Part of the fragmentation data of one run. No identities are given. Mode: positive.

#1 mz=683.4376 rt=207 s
<MZ>597.3206 683.4335</MZ>
<relInt>0.03 1.00</relInt>

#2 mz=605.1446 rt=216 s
<MZ>172.1083 204.0846 306.8931 345.9967 434.0371 549.0800 605.1425</MZ>
<relInt>0.03 0.04 0.03 0.03 0.02 0.13 1.00</relInt>

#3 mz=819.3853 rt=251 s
<MZ>817.3867 819.3820</MZ>
<relInt>0.05 1.00</relInt>

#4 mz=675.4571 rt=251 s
<MZ>672.4435 672.9448 673.4401</MZ>
<relInt>0.78 1.00 0.48</relInt>

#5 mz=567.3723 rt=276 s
<MZ>226.9552 277.1775 278.1820 279.1891 313.1810 327.1612 328.1639 329.1716 564.3675 567.3737</MZ>
<relInt>0.04 1.00 0.10 0.10 0.06 0.59 0.18 0.12 0.04 0.12</relInt>

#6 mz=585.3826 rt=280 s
<MZ>311.2958 368.3493 369.3535 401.1883 483.2701 582.3521 582.4686 582.7041 583.3651 585.3798</MZ>
<relInt>0.07 0.09 0.06 0.02 0.02 0.02 0.02 0.04 0.21 1.00</relInt>

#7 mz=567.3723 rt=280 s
<MZ>226.9497 251.1391 277.1783 278.1810 279.1902 311.3053 313.1737 327.1611 328.1608 329.1704 363.2687 567.3688</MZ>
<relInt>0.03 0.04 1.00 0.17 0.11 0.03 0.04 0.54 0.06 0.06 0.09 0.17</relInt>

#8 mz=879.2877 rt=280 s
<MZ>172.1114 286.0349 288.0297 471.1059 472.1083 473.1007 474.1031 475.0992</MZ>
<relInt>0.05 0.03 0.01 1.00 0.22 0.48 0.07 0.03</relInt>

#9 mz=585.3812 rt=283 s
<MZ>311.2994 368.3539 369.3502 401.1906 415.1788 417.2017 582.3648 583.3652 585.3792</MZ>
<relInt>0.03 0.05 0.02 0.02 0.02 0.01 0.02 0.98 1.00</relInt>

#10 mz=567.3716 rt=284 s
<MZ>226.9538 277.1781 278.1830 279.1928 313.1853 327.1621 328.1626 329.1679 363.2719 563.3756 564.3852 567.3702</MZ>
<relInt>0.03 1.00 0.12 0.19 0.07 0.49 0.11 0.13 0.03 0.06 0.03 0.09</relInt>

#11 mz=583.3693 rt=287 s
<MZ>277.1747 311.2992 343.1555 368.3529 369.3553 401.1958 415.1776 583.3668</MZ>
<relInt>0.01 0.01 0.01 0.02 0.01 0.01 0.01 1.00</relInt>

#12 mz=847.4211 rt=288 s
<MZ>469.3450 471.3507 845.4227 847.4141</MZ>
<relInt>0.03 0.03 0.08 1.00</relInt>

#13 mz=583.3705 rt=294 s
<MZ>277.1775 343.1583 368.3528 401.1973 402.1993 415.1758 583.3669</MZ>
<relInt>0.01 0.01 0.01 0.03 0.01 0.01 1.00</relInt>

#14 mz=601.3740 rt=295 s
<MZ>264.2036 401.1941 485.2545 486.2584 487.2484 499.2681 583.3632 598.3965 598.9022 599.3880 601.3699</MZ>
<relInt>0.16 0.05 1.00 0.29 0.17 0.10 0.09 0.27 0.28 0.13 0.13</relInt>

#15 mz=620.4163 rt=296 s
<MZ>617.4493 620.4132</MZ>
<relInt>0.05 1.00</relInt>

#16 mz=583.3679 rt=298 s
<MZ>311.2937 312.1736 313.1767 368.3580 401.2006 402.1992 403.2012 415.1814 441.2289 583.3667</MZ>
<relInt>0.01 0.01 0.01 0.02 0.13 0.02 0.01 0.01 0.01 1.00</relInt>

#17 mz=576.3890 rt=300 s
<MZ>534.0338 536.0321 573.4142 576.3870</MZ>
<relInt>0.03 0.03 0.03 1.00</relInt>

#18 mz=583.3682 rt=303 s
<MZ>291.1168 311.2973 347.1769 368.3546 401.1985 402.2007 403.2336 481.2841 482.2873 537.3089 583.3647</MZ>
<relInt>0.04 0.06 0.06 0.06 0.48 0.10 0.03 0.26 0.12 0.03 1.00</relInt>

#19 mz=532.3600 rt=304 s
<MZ>347.1771 532.3600</MZ>
<relInt>0.06 1.00</relInt>

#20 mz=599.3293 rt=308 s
<MZ>598.4034 598.9017 599.3271</MZ>
<relInt>0.15 0.15 1.00</relInt>

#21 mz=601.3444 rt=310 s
<MZ>263.1236 599.3247 601.3410</MZ>
<relInt>0.04 0.23 1.00</relInt>

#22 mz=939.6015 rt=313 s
<MZ>471.1080 473.1116 481.2873 661.4164 662.4271 937.5779 939.5960</MZ>
<relInt>0.06 0.01 0.03 0.02 0.01 0.15 1.00</relInt>

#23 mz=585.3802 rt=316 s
<MZ>401.1964 583.3624 585.3770</MZ>
<relInt>0.05 1.00 0.36</relInt>

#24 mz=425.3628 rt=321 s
<MZ>393.2821 407.2966 408.2974 423.3256 425.3600</MZ>
<relInt>0.02 0.05 0.05 0.66 1.00</relInt>

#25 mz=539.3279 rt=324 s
<MZ>385.1482 441.2142 442.2228 497.2796 498.2792 499.2902 537.3378 539.3242</MZ>
<relInt>0.02 0.15 0.04 1.00 0.34 0.06 0.03 0.20</relInt>

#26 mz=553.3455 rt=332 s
<MZ>313.1725 441.2128 497.2773 498.2769 550.6241 551.3641</MZ>
<relInt>0.04 0.10 1.00 0.19 0.11 0.06</relInt>

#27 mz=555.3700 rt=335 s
<MZ>497.2825 498.2844 555.3672</MZ>
<relInt>0.06 0.05 1.00</relInt>

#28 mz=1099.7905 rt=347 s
<MZ>263.1996 313.1831 314.1834 315.1788 553.3936 554.3945 555.3919 556.3969 569.3771 570.3837</MZ>
<relInt>0.02 0.28 0.04 0.01 1.00 0.31 0.07 0.01 0.05 0.01</relInt>

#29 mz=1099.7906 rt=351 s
<MZ>263.1992 313.1822 314.1831 315.1805 553.3923 554.3925 555.3917 556.3941 569.3777 570.3847</MZ>
<relInt>0.01 0.32 0.04 0.01 1.00 0.28 0.07 0.01 0.04 0.02</relInt>

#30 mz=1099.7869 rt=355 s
<MZ>263.1995 313.1828 314.1843 430.9175 553.3920 554.3932 555.3934 556.3990 569.3818 570.3806</MZ>
<relInt>0.02 0.30 0.06 0.01 1.00 0.27 0.06 0.02 0.05 0.02</relInt>

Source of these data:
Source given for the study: Marine Actinomycetes
MS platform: micrOTOF-Q II
Preparation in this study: Small-scale cultures in ISP2 medium extracted with butanol; analysed by LC-MS on a micrOTOF-Q II.
Study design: Butanol extracts of small-scale cultures of marine actinomycete strains from a culture collection were profiled by LC-MS. Each run is a different strain, so the dataset is a survey of strain chemistry and not a designed comparison.
This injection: strain: CNY448; material: culture extract; medium: ISP2; extract: butanol
Title: 1000Actinomycetes-Butanol
